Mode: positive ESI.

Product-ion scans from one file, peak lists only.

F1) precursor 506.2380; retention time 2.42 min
ProductMz, intensity
219.0174, 1.000
158.9967, 0.642
467.2311, 0.519
279.0384, 0.484
177.0075, 0.476
467.7361, 0.369
428.2233, 0.320

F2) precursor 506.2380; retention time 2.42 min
ProductMz, intensity
219.0169, 1.000
158.9963, 0.793
467.2296, 0.493
92.0285, 0.485

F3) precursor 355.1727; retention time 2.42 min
ProductMz, intensity
355.1718, 1.000

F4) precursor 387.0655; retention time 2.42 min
ProductMz, intensity
387.0655, 1.000
289.0702, 0.209
290.0741, 0.033

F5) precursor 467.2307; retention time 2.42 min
ProductMz, intensity
467.2304, 1.000

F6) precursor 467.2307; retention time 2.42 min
ProductMz, intensity
219.0187, 1.000
158.9966, 0.636
177.0067, 0.573

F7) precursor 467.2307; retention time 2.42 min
ProductMz, intensity
219.0171, 1.000

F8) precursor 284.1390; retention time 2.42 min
ProductMz, intensity
284.1390, 1.000

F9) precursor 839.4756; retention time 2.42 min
ProductMz, intensity
619.4204, 1.000
620.4238, 0.392
506.2383, 0.248
284.1390, 0.211
839.4756, 0.133
621.4312, 0.111
439.3566, 0.081
507.2394, 0.055
514.2219, 0.055
285.1428, 0.037

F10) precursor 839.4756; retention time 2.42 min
ProductMz, intensity
839.4710, 1.000

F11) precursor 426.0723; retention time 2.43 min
ProductMz, intensity
426.0723, 1.000
387.0655, 0.958
289.0702, 0.200
388.0659, 0.150
389.0635, 0.034
290.0741, 0.031

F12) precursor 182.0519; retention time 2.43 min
ProductMz, intensity
182.0519, 1.000
